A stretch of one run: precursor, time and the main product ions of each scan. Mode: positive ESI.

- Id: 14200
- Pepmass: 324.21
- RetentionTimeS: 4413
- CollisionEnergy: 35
268.14  100.0

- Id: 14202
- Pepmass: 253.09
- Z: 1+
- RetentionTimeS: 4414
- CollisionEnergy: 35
129.06  1.8; 151.06  17.1; 151.97  3.1;
179.00  0.5; 197.14  1.3; 225.18  2.5;
225.99  0.9; 238.10  3.4; 239.09  0.8;
251.07  0.8; 253.07  100.0

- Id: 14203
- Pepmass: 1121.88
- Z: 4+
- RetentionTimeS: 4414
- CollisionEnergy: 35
1195.85  31.7; 1247.79  25.9; 1248.47  30.6;
1348.51  50.6; 1892.25  31.2; 1910.54  25.4;
1913.31  57.5; 1946.59  27.5; 1950.51  71.6;
1956.31  40.6; 1964.34  50.2; 1970.64  24.7;
1971.94  49.5; 1987.28  43.0; 1988.25  90.9;
1990.43  22.5; 1996.97  88.5; 1998.26  100.0

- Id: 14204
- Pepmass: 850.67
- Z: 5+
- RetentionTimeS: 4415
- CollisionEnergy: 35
951.77  13.5; 976.52  29.6; 977.23  11.1;
1001.41  45.6; 1002.31  14.6; 1301.48  10.1;
1906.51  32.2; 1928.18  13.0; 1946.88  9.7;
1954.34  100.0; 1971.53  21.7; 1977.88  27.3;
1984.95  18.8; 1986.71  13.1; 1988.19  21.5;
1991.66  14.0; 1993.90  30.4; 1998.71  18.2

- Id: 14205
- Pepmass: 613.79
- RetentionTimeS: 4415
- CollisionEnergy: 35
253.00  76.9; 339.47  50.9; 423.11  61.5;
449.03  24.3; 464.27  25.4; 465.11  36.0;
479.59  24.9; 483.38  34.6; 488.29  29.1;
505.42  94.1; 528.90  28.1; 553.16  69.9;
555.59  59.6; 578.23  39.2; 586.98  55.4;
595.61  38.8; 596.49  72.8; 600.11  100.0

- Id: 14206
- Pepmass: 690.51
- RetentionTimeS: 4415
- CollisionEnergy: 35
350.53  6.9; 473.57  10.7; 496.33  19.5;
547.60  10.2; 559.34  7.7; 598.33  33.5;
617.39  6.4; 627.68  7.5; 628.47  18.2;
632.26  7.0; 644.22  5.5; 659.39  7.6;
661.08  26.5; 672.16  7.0; 673.07  6.6;
675.38  10.2; 676.02  12.1; 677.64  100.0

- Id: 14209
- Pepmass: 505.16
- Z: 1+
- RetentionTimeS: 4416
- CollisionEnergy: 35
232.58  4.6; 253.17  100.0; 283.28  6.7;
329.47  4.7; 338.27  16.1; 356.54  10.9;
363.58  2.1; 369.89  4.0; 387.13  4.6;
388.41  11.5; 427.12  18.8; 443.22  4.5;
460.81  3.3; 486.27  14.6; 487.06  3.0;
488.49  10.8

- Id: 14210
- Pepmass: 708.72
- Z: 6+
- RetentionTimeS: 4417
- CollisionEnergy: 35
692.16  26.5; 781.58  30.7; 795.77  30.2;
798.35  47.3; 951.76  21.5; 976.76  41.1;
1001.36  30.9; 1877.89  58.4; 1949.37  47.1;
1950.36  79.5; 1954.76  24.4; 1960.20  26.4;
1967.71  29.7; 1973.84  22.0; 1989.71  52.6;
1990.81  30.0; 1991.95  100.0; 1992.76  25.5

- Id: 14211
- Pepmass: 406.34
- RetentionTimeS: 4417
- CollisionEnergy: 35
291.18  18.2; 333.47  7.7; 345.40  6.9;
360.42  100.0; 361.99  5.2; 362.66  8.9;
389.45  3.1

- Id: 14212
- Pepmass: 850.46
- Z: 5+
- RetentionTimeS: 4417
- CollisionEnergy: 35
951.74  10.3; 976.70  26.0; 1001.40  38.9;
1798.73  13.8; 1835.48  34.8; 1869.03  17.4;
1885.57  7.9; 1928.46  11.0; 1939.61  7.5;
1951.66  33.8; 1952.48  8.7; 1957.75  11.5;
1964.89  7.6; 1971.21  9.6; 1973.65  57.2;
1981.56  58.3; 1994.06  100.0; 1998.46  7.4

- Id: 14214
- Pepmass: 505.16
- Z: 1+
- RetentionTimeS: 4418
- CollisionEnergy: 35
249.26  5.9; 253.19  100.0; 298.37  5.0;
337.35  5.7; 355.31  7.5; 356.25  18.7;
369.20  10.7; 373.02  4.3; 374.21  5.5;
389.45  11.9; 411.00  9.2; 431.48  5.2;
441.08  11.0; 454.77  9.0; 464.10  5.2;
470.35  5.4; 487.10  36.0; 488.31  7.5

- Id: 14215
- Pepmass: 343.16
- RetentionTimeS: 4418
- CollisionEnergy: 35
297.19  100.0; 324.51  4.4; 325.29  26.4

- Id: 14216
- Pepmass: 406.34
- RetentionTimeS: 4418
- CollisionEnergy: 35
291.22  16.2; 333.49  10.3; 345.50  5.7;
360.44  100.0; 361.50  2.7; 362.54  9.7

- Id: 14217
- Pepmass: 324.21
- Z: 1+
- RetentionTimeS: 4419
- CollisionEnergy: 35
212.11  3.1; 268.15  100.0

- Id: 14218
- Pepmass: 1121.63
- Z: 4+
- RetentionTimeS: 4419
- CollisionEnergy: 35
1247.77  21.2; 1348.29  16.0; 1886.26  22.0;
1919.98  15.1; 1924.21  14.5; 1945.47  40.9;
1947.33  34.9; 1952.91  15.8; 1957.66  15.7;
1960.95  17.6; 1972.35  22.6; 1974.42  39.5;
1978.34  73.6; 1979.39  92.5; 1982.62  15.5;
1988.24  15.8; 1989.76  100.0; 1992.35  33.6

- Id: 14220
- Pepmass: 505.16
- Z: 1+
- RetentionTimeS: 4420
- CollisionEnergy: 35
210.99  7.4; 217.12  9.5; 253.10  100.0;
304.88  7.7; 308.68  10.4; 355.23  37.9;
356.29  8.7; 368.79  12.1; 373.33  12.5;
374.58  10.3; 384.28  8.7; 387.19  21.5;
394.46  9.0; 469.09  18.0; 473.35  7.9;
486.36  53.6; 487.29  42.5; 488.38  11.9

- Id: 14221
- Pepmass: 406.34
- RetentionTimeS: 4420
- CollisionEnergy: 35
291.12  13.1; 333.42  8.6; 345.46  5.7;
360.44  100.0; 361.44  3.4; 362.53  12.6;
389.32  2.4

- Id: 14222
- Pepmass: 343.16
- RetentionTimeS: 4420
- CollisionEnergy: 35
297.18  100.0; 299.18  2.1; 324.58  4.0;
325.35  29.2

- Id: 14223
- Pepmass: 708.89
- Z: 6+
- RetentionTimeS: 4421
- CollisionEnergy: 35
686.76  14.5; 692.36  22.1; 753.39  13.0;
761.60  16.4; 775.92  16.0; 781.41  23.6;
794.86  10.7; 795.89  21.3; 798.53  11.1;
801.74  35.4; 976.66  26.1; 1001.64  11.0;
1975.94  100.0; 1987.62  23.6; 1990.37  10.7;
1992.30  43.5; 1994.96  12.6; 1996.65  16.9

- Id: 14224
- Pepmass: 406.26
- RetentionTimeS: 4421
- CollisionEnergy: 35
291.21  10.7; 333.51  5.4; 345.35  4.3;
360.41  100.0; 361.86  2.9; 362.59  9.0

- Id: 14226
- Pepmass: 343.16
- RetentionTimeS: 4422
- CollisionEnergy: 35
297.25  100.0; 325.25  33.4

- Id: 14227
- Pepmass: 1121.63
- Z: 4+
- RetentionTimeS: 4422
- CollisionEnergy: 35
1092.14  3.9; 1874.72  5.1; 1879.58  13.5;
1908.04  6.5; 1912.92  3.3; 1919.65  20.7;
1924.04  52.8; 1927.08  8.7; 1931.04  18.4;
1953.03  15.7; 1961.02  15.4; 1962.51  3.2;
1971.33  3.1; 1977.37  2.4; 1979.32  2.5;
1983.79  5.9; 1984.66  100.0; 1995.32  4.8

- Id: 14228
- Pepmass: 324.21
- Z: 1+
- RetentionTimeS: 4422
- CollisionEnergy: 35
212.18  2.5; 268.13  100.0

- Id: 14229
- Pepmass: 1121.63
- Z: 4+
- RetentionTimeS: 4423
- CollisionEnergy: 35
1861.30  23.3; 1870.30  2.5; 1877.00  7.0;
1888.92  2.9; 1906.37  3.6; 1909.30  14.8;
1913.89  4.2; 1925.86  8.2; 1935.20  4.6;
1945.68  100.0; 1956.49  3.4; 1962.95  14.2;
1965.72  11.1; 1967.08  3.1; 1982.42  2.4;
1987.12  14.1; 1988.73  14.9; 1995.11  3.8

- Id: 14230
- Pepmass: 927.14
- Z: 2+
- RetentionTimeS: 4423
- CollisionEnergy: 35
790.03  78.7; 819.04  38.5; 839.98  38.4;
860.01  47.2; 891.96  58.6; 894.58  47.6;
909.11  42.7; 964.25  100.0; 981.77  30.7;
996.28  43.3; 1038.23  54.1; 1069.83  30.5;
1102.18  75.7; 1119.25  37.3; 1166.10  28.5;
1354.02  44.9; 1762.46  36.7; 1853.33  32.6

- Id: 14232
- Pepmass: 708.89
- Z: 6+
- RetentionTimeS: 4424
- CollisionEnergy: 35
761.46  36.6; 776.18  29.7; 781.35  34.4;
795.70  32.7; 798.57  41.1; 802.01  100.0;
828.12  42.3; 940.45  28.4; 976.64  58.3;
1001.37  39.1; 1830.42  31.0; 1885.38  37.3;
1913.18  28.6; 1933.04  34.7; 1948.49  62.4;
1966.37  29.7; 1980.51  57.2; 1985.88  44.5

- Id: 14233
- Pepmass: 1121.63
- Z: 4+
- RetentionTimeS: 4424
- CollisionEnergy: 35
1247.96  8.0; 1348.24  14.9; 1882.29  11.8;
1891.93  12.4; 1910.57  12.2; 1934.60  16.0;
1939.68  15.5; 1957.84  39.6; 1963.05  10.6;
1966.66  34.7; 1969.28  69.8; 1972.82  14.0;
1976.53  100.0; 1980.63  21.5; 1982.11  11.9;
1987.42  20.9; 1996.27  11.8; 1997.38  42.9

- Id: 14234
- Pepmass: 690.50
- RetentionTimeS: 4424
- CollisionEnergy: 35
331.31  23.9; 469.54  34.8; 494.46  26.1;
512.41  38.9; 519.11  21.1; 568.71  34.3;
570.10  44.5; 598.01  22.5; 629.41  59.0;
630.23  91.2; 646.33  37.7; 651.84  30.8;
654.48  16.8; 663.71  86.1; 665.08  100.0;
672.47  16.9; 673.65  19.5; 677.17  26.3

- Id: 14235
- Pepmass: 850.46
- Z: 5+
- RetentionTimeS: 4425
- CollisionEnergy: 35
920.05  15.4; 951.81  31.0; 972.27  15.1;
976.71  100.0; 1001.37  61.4; 1002.32  25.6;
1791.03  19.9; 1929.49  13.5; 1943.35  14.4;
1951.00  13.2; 1955.09  94.4; 1959.47  22.9;
1962.18  15.0; 1966.20  74.5; 1974.57  32.0;
1979.80  55.2; 1995.02  48.0; 1996.92  16.3

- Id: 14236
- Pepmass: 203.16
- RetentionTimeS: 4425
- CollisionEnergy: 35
111.21  2.7; 130.20  6.0; 142.84  5.6;
157.06  2.6; 175.20  8.1; 185.02  100.0

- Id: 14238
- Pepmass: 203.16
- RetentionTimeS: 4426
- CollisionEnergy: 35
86.00  2.0; 94.85  2.1; 121.18  3.4;
125.83  5.5; 132.12  2.1; 160.15  3.0;
160.84  5.0; 167.30  2.1; 175.04  13.6;
185.01  100.0

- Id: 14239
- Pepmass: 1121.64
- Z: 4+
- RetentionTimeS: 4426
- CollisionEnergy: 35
1073.57  16.4; 1092.17  28.2; 1151.73  11.1;
1195.80  29.7; 1247.86  14.1; 1348.61  28.3;
1418.56  13.8; 1911.15  14.2; 1915.03  23.9;
1930.28  11.0; 1931.71  29.3; 1934.29  78.4;
1939.88  20.2; 1968.29  100.0; 1983.94  21.5;
1986.92  22.6; 1987.76  15.8; 1994.77  16.8

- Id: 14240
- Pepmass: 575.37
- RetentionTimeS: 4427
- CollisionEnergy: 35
238.07  17.7; 246.39  12.7; 275.23  12.0;
327.27  9.0; 406.46  23.2; 427.21  10.6;
429.30  9.2; 435.09  15.5; 447.20  11.8;
486.82  15.8; 516.03  13.7; 521.13  27.1;
527.36  16.3; 531.00  34.0; 531.76  11.3;
538.97  16.7; 556.79  100.0; 557.60  46.0

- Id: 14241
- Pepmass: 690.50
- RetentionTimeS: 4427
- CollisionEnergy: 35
324.97  16.4; 335.26  5.7; 463.27  12.0;
474.32  8.0; 507.28  10.1; 529.14  9.7;
583.35  21.0; 619.54  20.3; 621.85  100.0;
629.09  20.1; 632.33  3.9; 654.56  32.7;
672.08  56.1; 674.67  9.7

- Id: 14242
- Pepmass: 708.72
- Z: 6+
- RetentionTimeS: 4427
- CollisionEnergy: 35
692.64  24.2; 695.61  15.9; 761.56  42.6;
802.27  33.6; 951.93  23.5; 976.54  27.8;
977.44  15.4; 1959.37  17.8; 1961.55  53.3;
1964.26  17.2; 1965.26  33.3; 1985.60  76.3;
1987.61  100.0; 1990.37  22.2; 1991.40  15.8;
1993.92  20.3; 1996.73  79.2; 1999.59  65.7

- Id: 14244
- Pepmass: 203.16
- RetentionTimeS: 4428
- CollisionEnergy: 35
76.55  3.5; 174.91  4.6; 185.09  100.0;
186.01  3.7

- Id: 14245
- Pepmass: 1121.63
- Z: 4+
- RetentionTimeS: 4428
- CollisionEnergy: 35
990.03  16.2; 1015.59  8.0; 1121.99  9.3;
1807.46  41.7; 1847.51  14.4; 1908.22  8.3;
1911.27  7.5; 1916.48  12.1; 1929.32  8.1;
1956.05  21.6; 1957.22  9.0; 1959.38  24.8;
1974.76  7.7; 1981.34  100.0; 1989.79  16.1;
1991.23  32.2; 1992.52  28.9; 1994.56  8.7

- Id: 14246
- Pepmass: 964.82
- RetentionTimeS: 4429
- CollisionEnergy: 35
470.45  39.4; 564.15  20.3; 635.51  18.8;
691.32  7.4; 766.35  20.3; 780.46  29.5;
864.57  18.1; 893.18  29.1; 898.70  100.0;
912.36  60.3; 921.79  16.5; 941.56  32.5;
947.76  22.1

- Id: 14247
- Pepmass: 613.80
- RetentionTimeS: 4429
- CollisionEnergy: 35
244.72  12.9; 248.19  20.5; 255.35  9.3;
270.15  18.2; 295.08  10.5; 361.09  16.6;
409.91  41.1; 414.46  22.1; 463.08  25.2;
477.31  14.9; 515.84  22.7; 568.80  18.3;
569.60  35.4; 570.52  7.1; 595.43  71.8;
596.42  100.0

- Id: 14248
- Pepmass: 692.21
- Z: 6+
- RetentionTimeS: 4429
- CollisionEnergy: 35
667.12  12.5; 721.81  16.0; 733.42  20.3;
756.68  13.0; 778.25  63.1; 781.72  100.0;
807.91  40.0; 920.19  11.8; 951.69  11.6;
1910.11  16.0; 1914.35  21.3; 1917.83  35.9;
1947.77  48.8; 1966.19  16.2; 1972.22  14.8;
1986.57  45.0; 1991.59  12.5; 1999.29  42.0

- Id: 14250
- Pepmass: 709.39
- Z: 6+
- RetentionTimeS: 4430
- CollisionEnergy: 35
692.29  42.8; 753.33  29.3; 761.81  26.5;
781.62  77.4; 795.05  18.8; 798.42  50.6;
801.95  21.3; 827.73  20.5; 919.59  18.9;
976.86  53.4; 1001.53  31.1; 1920.80  67.8;
1932.11  31.4; 1952.99  23.5; 1963.36  24.5;
1971.43  22.1; 1987.24  100.0; 1998.64  42.5

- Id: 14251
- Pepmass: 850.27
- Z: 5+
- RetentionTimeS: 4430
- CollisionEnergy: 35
830.49  14.9; 941.24  17.5; 951.82  18.3;
976.47  54.9; 977.09  18.6; 997.20  41.8;
1001.31  67.7; 1002.13  25.3; 1904.45  19.5;
1923.42  17.1; 1940.41  30.5; 1941.39  34.0;
1946.78  20.2; 1949.14  60.2; 1950.76  16.1;
1957.94  29.2; 1965.56  100.0; 1982.82  14.5

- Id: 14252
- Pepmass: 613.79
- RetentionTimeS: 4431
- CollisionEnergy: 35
268.78  100.0; 275.13  14.6; 311.32  28.7;
324.38  59.9; 381.09  17.6; 395.06  21.5;
409.06  65.9; 442.25  23.5; 462.28  32.3;
512.56  14.8; 539.29  11.7; 555.32  14.8;
574.08  59.5; 577.35  14.1; 581.74  17.9;
595.18  25.7; 596.09  25.8; 596.94  9.5

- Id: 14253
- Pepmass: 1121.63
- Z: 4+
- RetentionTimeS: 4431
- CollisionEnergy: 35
1008.52  18.0; 1064.19  30.6; 1092.57  24.1;
1195.96  29.3; 1248.10  39.1; 1348.37  32.4;
1512.15  17.0; 1863.57  24.3; 1868.50  12.8;
1892.18  44.8; 1907.62  16.1; 1913.51  13.5;
1948.01  64.9; 1968.88  100.0; 1977.81  37.9;
1980.50  25.7; 1985.68  89.0; 1999.53  16.3

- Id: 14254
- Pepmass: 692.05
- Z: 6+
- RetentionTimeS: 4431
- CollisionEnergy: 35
673.73  15.1; 721.97  16.4; 733.24  22.9;
756.05  40.3; 756.83  24.7; 761.69  16.3;
777.99  54.9; 781.74  100.0; 799.65  15.3;
807.93  36.4; 830.23  16.5; 882.70  15.1;
1931.87  50.0; 1972.69  23.1; 1980.17  28.9;
1987.29  73.8; 1988.07  44.4; 1996.64  19.4

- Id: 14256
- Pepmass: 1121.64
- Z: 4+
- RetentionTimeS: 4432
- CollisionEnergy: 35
1889.38  32.0; 1903.44  9.0; 1950.04  7.9;
1951.05  7.2; 1955.64  7.0; 1960.22  8.7;
1964.34  44.0; 1966.18  14.8; 1969.13  7.9;
1975.59  14.5; 1976.70  14.9; 1980.01  31.1;
1984.33  18.7; 1985.99  15.4; 1993.46  9.0;
1996.79  100.0; 1997.78  15.4; 1998.82  43.0

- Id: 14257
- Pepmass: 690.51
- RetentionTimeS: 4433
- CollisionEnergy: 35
446.36  15.9; 448.66  17.8; 462.24  58.2;
465.31  24.7; 515.92  12.8; 542.19  27.1;
547.17  13.9; 558.24  14.6; 592.01  14.1;
594.57  22.1; 631.21  13.6; 641.14  14.1;
642.32  48.7; 664.24  76.1; 669.56  30.7;
672.00  12.9; 672.91  100.0; 673.77  48.3

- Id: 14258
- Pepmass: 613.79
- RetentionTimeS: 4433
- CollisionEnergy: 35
383.23  14.5; 409.23  49.8; 413.59  15.1;
424.49  18.4; 473.51  18.2; 480.63  15.4;
483.57  26.0; 496.37  26.6; 517.26  39.6;
519.56  15.1; 525.49  33.5; 552.43  35.6;
567.56  33.5; 572.33  17.0; 581.95  22.3;
595.08  93.5; 596.08  98.3; 598.21  100.0

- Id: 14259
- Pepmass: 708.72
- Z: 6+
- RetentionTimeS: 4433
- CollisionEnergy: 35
692.32  19.6; 775.81  20.5; 781.44  50.6;
795.54  22.4; 798.41  21.1; 830.46  24.8;
976.32  34.2; 977.00  38.1; 1001.57  22.2;
1925.82  26.7; 1943.96  31.8; 1952.53  100.0;
1965.77  26.1; 1977.48  25.4; 1990.10  80.6;
1991.04  65.2; 1995.41  55.3; 1998.32  21.7

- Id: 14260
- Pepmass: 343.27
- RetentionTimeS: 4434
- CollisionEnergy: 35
247.10  3.9; 297.19  88.6; 307.26  9.0;
325.33  100.0

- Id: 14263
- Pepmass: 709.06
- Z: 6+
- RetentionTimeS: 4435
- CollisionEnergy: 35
686.74  34.7; 761.58  39.1; 764.65  29.9;
775.89  33.2; 781.71  75.0; 794.86  36.9;
795.71  29.4; 798.68  49.4; 801.52  98.7;
822.02  35.5; 976.51  67.0; 1924.31  28.5;
1940.89  55.3; 1946.62  30.3; 1953.55  79.1;
1954.64  70.9; 1987.00  25.3; 1998.62  100.0

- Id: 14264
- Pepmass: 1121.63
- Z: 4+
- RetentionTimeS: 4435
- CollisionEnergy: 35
731.15  15.4; 1008.73  23.4; 1079.01  12.7;
1151.99  15.1; 1248.14  19.6; 1348.64  46.1;
1864.14  20.2; 1902.84  22.9; 1938.90  17.6;
1952.06  23.6; 1958.54  40.1; 1961.89  19.8;
1966.82  48.3; 1972.43  20.8; 1979.16  100.0;
1987.11  34.3; 1991.74  15.6; 1993.08  18.0

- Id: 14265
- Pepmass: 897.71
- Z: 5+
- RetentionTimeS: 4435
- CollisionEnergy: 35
873.83  8.8; 1884.32  7.5; 1903.10  25.0;
1929.78  6.9; 1954.46  24.0; 1956.54  18.4;
1962.65  16.1; 1965.93  100.0; 1974.77  10.1;
1981.76  7.7; 1982.67  8.3; 1983.91  8.9;
1988.25  97.4; 1992.50  17.6; 1994.56  9.7;
1995.56  17.1; 1998.07  17.0; 1999.17  10.1

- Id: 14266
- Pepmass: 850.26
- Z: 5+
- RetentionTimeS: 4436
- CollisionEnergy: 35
830.57  10.8; 919.72  12.0; 951.34  13.4;
976.49  32.8; 997.20  20.1; 1001.23  52.5;
1301.91  9.4; 1855.54  20.0; 1865.35  20.9;
1908.77  33.1; 1927.92  10.1; 1959.58  11.0;
1966.23  100.0; 1968.96  17.6; 1975.88  11.2;
1981.36  16.7; 1995.80  12.7; 1996.48  25.6

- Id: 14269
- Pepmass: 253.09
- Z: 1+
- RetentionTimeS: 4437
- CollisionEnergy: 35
81.05  0.8; 103.04  1.0; 128.88  1.7;
150.99  15.6; 152.00  5.7; 168.26  1.9;
184.13  0.7; 194.19  0.7; 197.10  1.2;
225.25  1.5; 225.98  0.8; 235.81  3.6;
238.14  2.6; 253.10  100.0

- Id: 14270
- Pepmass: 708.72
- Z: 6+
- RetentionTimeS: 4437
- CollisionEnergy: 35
686.57  21.4; 688.80  18.2; 691.96  27.3;
753.58  21.2; 761.66  24.3; 762.32  21.6;
776.08  20.1; 781.41  38.9; 798.32  37.7;
801.17  25.8; 802.01  100.0; 828.31  19.3;
951.90  38.1; 976.74  47.0; 1001.25  29.4;
1957.30  18.1; 1972.95  21.7; 1994.10  24.9

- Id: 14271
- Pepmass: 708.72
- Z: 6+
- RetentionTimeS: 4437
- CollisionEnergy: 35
665.65  24.7; 686.88  17.2; 781.43  26.4;
786.66  17.0; 794.85  18.5; 795.52  15.8;
798.51  38.3; 801.83  33.8; 802.55  15.7;
891.18  15.9; 951.68  19.2; 968.81  17.7;
976.73  42.6; 1943.74  16.0; 1966.30  19.9;
1985.59  16.2; 1988.53  100.0; 1997.15  37.4

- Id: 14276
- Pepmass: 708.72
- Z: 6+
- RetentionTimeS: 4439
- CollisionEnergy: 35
686.77  17.5; 698.56  19.8; 761.72  23.8;
781.37  57.7; 794.96  32.6; 795.76  30.7;
798.37  31.0; 801.21  32.5; 801.87  45.4;
976.67  58.2; 1001.43  39.6; 1921.24  22.6;
1954.78  39.3; 1960.43  51.2; 1968.04  37.4;
1979.60  91.5; 1980.24  100.0; 1992.28  24.2

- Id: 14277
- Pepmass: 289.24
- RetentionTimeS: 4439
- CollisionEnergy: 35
151.07  2.0; 152.74  4.1; 162.53  3.8;
228.98  3.4; 240.24  2.1; 242.80  5.3;
253.03  7.3; 258.20  2.5; 265.72  3.0;
266.50  4.2; 269.04  6.0; 271.10  100.0

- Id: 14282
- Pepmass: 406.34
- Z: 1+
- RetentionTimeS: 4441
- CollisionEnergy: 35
333.48  8.1; 345.46  4.0; 360.44  100.0;
362.44  10.1; 389.35  2.2

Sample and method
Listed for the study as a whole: food metagenome, blank sample
Instrument: LTQ-FT (Thermo Fisher Scientific)
Sample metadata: food: Cheese (Parmesan); organism: food metagenome
Study: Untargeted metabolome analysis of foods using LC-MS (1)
